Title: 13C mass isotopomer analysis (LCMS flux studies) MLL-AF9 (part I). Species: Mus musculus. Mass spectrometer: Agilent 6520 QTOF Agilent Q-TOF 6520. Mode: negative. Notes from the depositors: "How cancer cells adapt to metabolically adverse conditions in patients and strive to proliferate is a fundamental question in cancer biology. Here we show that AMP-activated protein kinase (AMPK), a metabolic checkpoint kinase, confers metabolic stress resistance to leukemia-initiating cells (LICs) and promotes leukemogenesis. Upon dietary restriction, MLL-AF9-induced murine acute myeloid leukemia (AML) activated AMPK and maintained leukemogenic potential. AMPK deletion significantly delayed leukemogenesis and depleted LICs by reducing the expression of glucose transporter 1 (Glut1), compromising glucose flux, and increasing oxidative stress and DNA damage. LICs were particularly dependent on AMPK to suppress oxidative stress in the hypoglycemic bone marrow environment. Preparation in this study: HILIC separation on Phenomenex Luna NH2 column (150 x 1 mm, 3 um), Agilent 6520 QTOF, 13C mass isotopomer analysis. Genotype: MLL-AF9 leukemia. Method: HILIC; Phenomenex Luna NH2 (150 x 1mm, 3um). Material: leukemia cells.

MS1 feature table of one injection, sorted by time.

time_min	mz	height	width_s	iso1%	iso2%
7.99	232.922	1.8e3	28	-	-
7.99	289.057	1.2e3	9	-	-
7.99	269.976	1.2e3	22	-	-
8.01	659.540	5.5e3	53	-	-
8.01	320.123	4.1e3	19	-	-
8.01	646.455	2.1e3	50	-	-
8.01	154.946	1.4e3	26	-	-
8.01	907.540	1.3e3	26	-	-
8.01	745.552	1.3e3	7	-	-
8.02	677.458	3.2e3	6	-	-
8.02	272.980	2.7e3	27	-	-
8.02	502.100	1.5e3	36	-	-
8.02	583.156	1.5e3	33	-	-
8.02	312.909	1.4e3	7	-	-
8.02	331.101	1.3e3	40	-	-
8.04	728.544	2.4e3	144	-	-
8.04	503.097	1.9e3	69	-	-
8.04	822.585	1.8e3	11	-	-
8.04	963.576	1.3e3	7	-	-
8.04	662.539	1.3e3	46	-	-
8.06	808.519	5.3e3	41	-	-
8.06	619.435	4.3e3	52	-	-
8.06	645.451	3.9e3	49	-	-
8.06	806.530	3.7e3	5	52	-
8.06	675.484	2.9e3	7	-	-
8.06	261.056	1.9e3	59	-	-
8.06	580.157	1.3e3	17	-	-
8.06	786.524	1.2e3	8	-	-
8.07	367.243	6.1e3	80	-	-
8.07	678.456	3.4e3	58	44	-
8.07	820.623	3.3e3	10	-	-
8.07	829.574	2.9e3	65	-	-
8.07	369.239	2.4e3	86	27	-
8.07	582.151	1.6e3	22	-	-
8.07	585.519	1.6e3	48	-	-
8.07	637.527	1.4e3	29	-	-
8.07	840.531	1.2e3	8	-	-
8.07	721.493	1.2e3	17	-	-
8.07	834.530	1.2e3	19	-	-
8.09	270.974	4.5e3	19	-	-
8.09	749.536	2.8e3	55	-	-
8.09	750.546	2.4e3	7	54	-
8.09	812.536	2.2e3	6	57	-
8.09	821.638	2.0e3	6	-	-
8.09	274.050	1.6e3	20	-	-
8.09	718.460	1.6e3	34	-	-
8.11	298.989	4.3e3	15	-	-
8.11	830.572	3.1e3	78	55	-
8.11	846.623	2.8e3	44	-	-
8.11	173.092	2.4e3	21	-	-
8.11	701.510	2.1e3	42	-	-
8.11	958.569	2.0e3	22	-	-
8.11	330.080	1.4e3	15	-	-
8.11	581.071	1.3e3	16	-	-
8.11	286.931	1.3e3	10	-	-
8.12	148.990	2.7e3	31	-	-
8.12	295.041	2.7e3	14	-	-
8.12	982.571	2.6e3	27	-	-
8.12	750.552	2.2e3	62	-	-
8.12	872.577	2.1e3	93	-	-
8.12	150.996	1.9e3	25	-	-
8.12	748.537	1.4e3	20	-	-
8.12	669.608	1.4e3	10	-	-
8.12	297.041	1.3e3	15	-	-
8.12	248.043	1.3e3	31	-	-
8.14	215.071	3.7e3	13	-	-
8.14	309.082	2.7e3	20	-	-
8.14	345.087	2.1e3	18	-	-
8.14	138.970	2.0e3	10	-	-
8.14	278.113	1.9e3	34	-	-
8.14	932.556	1.9e3	27	-	-
8.14	311.088	1.8e3	20	-	-
8.14	872.569	1.8e3	10	-	-
8.14	503.170	1.7e3	23	-	-
8.14	371.193	1.3e3	8	-	-
8.14	505.180	1.3e3	18	-	-
8.16	634.522	5.4e3	18	65	67
8.16	873.568	5.3e3	19	53	62
8.16	225.024	4.7e3	31	15	-
8.16	198.990	4.1e3	15	-	-
8.16	806.548	3.0e3	8	-	-
8.16	581.149	2.3e3	17	-	-
8.16	823.467	1.4e3	11	63	-
8.17	74.024	4.2e3	31	-	-
8.17	217.116	3.8e3	38	-	-
8.17	392.119	2.9e3	16	24	-
8.17	442.226	2.1e3	8	-	-
8.19	705.992	1.8e3	6	-	-
8.19	966.996	1.7e3	22	-	-
8.19	227.200	1.5e3	74	-	-
8.19	741.550	1.4e3	6	-	-
8.21	256.232	1.2e3	8	-	-
8.24	117.027	5.0e3	24	-	-
8.24	442.220	2.1e3	15	-	-
8.24	807.550	1.7e3	7	-	-
8.24	629.545	1.2e3	25	-	-
8.26	852.606	1.8e3	79	73	-
8.27	626.536	3.6e3	22	55	87
8.29	826.588	3.1e3	109	-	-
8.29	289.056	1.6e3	31	-	-
8.31	495.187	2.5e3	23	46	-
8.31	443.233	1.7e3	35	-	-
8.31	790.550	1.6e3	56	-	-
8.31	192.997	1.3e3	27	-	-
8.31	290.991	1.2e3	25	-	-
8.36	114.023	1.8e3	21	-	-
8.36	116.029	1.6e3	31	-	-
8.36	497.192	1.6e3	24	46	-
8.36	225.081	1.4e3	24	-	-
8.37	465.146	2.6e3	11	-	-
8.37	822.574	2.1e3	21	-	-
8.37	288.985	1.6e3	25	-	-
8.37	89.024	1.3e3	31	-	-
8.39	599.243	2.1e3	50	-	-
8.41	740.530	2.3e3	12	-	-
8.42	599.501	2.9e3	92	-	-
8.42	650.461	1.8e3	28	52	-
8.42	674.491	1.3e3	12	-	-
8.44	215.072	1.5e3	12	-	-
8.44	849.624	1.4e3	20	-	-
8.44	289.060	1.2e3	9	-	-
8.46	171.040	1.4e3	8	-	-
8.47	181.044	1.6e3	13	-	-
8.47	129.040	1.4e3	10	-	-
8.47	173.092	1.4e3	19	-	-
8.47	583.153	1.3e3	17	36	-
8.49	600.505	1.5e3	42	42	-
8.51	311.088	1.3e3	23	-	-
8.54	660.577	1.5e3	38	-	-
8.56	734.490	2.1e3	11	-	-
8.56	326.031	1.6e3	13	-	-
8.59	345.090	2.0e3	15	-	-
8.61	271.098	2.1e3	169	-	-
8.61	734.496	2.1e3	72	-	-
8.61	181.044	1.9e3	5	-	-
8.61	659.546	1.8e3	27	-	-
8.61	786.523	1.5e3	95	-	-
8.61	629.277	1.5e3	56	-	-
8.61	129.088	1.4e3	9	-	-
8.64	812.532	1.6e3	111	-	-
8.67	765.545	3.0e3	52	-	-
8.67	822.583	1.8e3	10	-	-
8.67	171.039	1.7e3	17	-	-
8.71	214.030	1.5e3	14	-	-
8.72	829.593	2.3e3	62	-	-
8.72	244.129	2.1e3	38	-	-
8.74	313.111	5.0e3	29	-	-
8.74	822.569	2.0e3	18	-	-
8.74	141.015	1.8e3	44	-	-
8.74	768.538	1.5e3	11	-	-
8.76	152.996	1.7e3	13	-	-
8.76	181.040	1.6e3	11	-	-
8.77	371.071	1.9e3	25	-	-
8.79	227.065	2.1e3	23	-	-
8.79	329.089	2.1e3	37	-	-
8.79	204.025	1.7e3	12	-	-
8.81	212.023	2.6e3	38	-	-
8.81	172.061	2.1e3	51	-	-
8.81	546.280	1.9e3	15	33	-
8.81	126.018	1.7e3	45	-	-
8.82	510.317	1.6e3	13	-	-
8.84	437.266	4.5e3	16	-	-
8.84	582.257	1.8e3	20	-	-
8.84	584.258	1.3e3	13	-	-
8.86	326.034	1.7e3	21	-	-
8.86	844.571	1.6e3	26	-	-
8.86	260.978	1.5e3	38	-	-
8.87	943.510	1.5e3	98	-	-
8.87	274.049	1.2e3	16	-	-
8.89	189.041	1.9e3	17	-	-
8.89	655.341	1.5e3	56	-	-
8.91	218.993	2.8e3	43	-	-
8.91	174.086	2.5e3	28	-	-
8.91	160.060	2.1e3	42	-	-
8.91	401.106	1.2e3	23	-	-
8.92	893.498	1.6e3	53	-	-
8.94	365.135	4.1e3	28	35	-
8.94	203.100	3.3e3	54	-	-
8.94	821.555	3.0e3	24	-	-
8.94	871.573	2.4e3	93	-	-
8.96	522.282	3.1e3	18	30	-
8.96	689.496	2.4e3	153	-	-
8.96	840.410	2.1e3	35	-	-
8.96	131.081	1.8e3	31	-	-
8.97	538.313	2.3e3	18	39	-
8.97	214.028	1.8e3	32	-	-
8.97	144.030	1.7e3	31	-	-
8.97	845.576	1.4e3	37	-	-
8.99	849.633	2.0e3	46	-	-
8.99	659.549	1.7e3	12	-	-
9.01	781.550	3.7e3	152	-	-
9.01	115.075	2.4e3	314	-	-
9.01	345.091	2.0e3	14	-	-
9.01	844.589	1.6e3	7	-	-
9.01	258.028	1.3e3	29	-	-
9.01	400.053	1.2e3	83	-	-
9.02	841.550	1.7e3	69	-	-
9.02	134.894	1.6e3	66	-	-
9.04	805.567	3.7e3	173	-	-
9.04	807.562	1.8e3	120	-	-
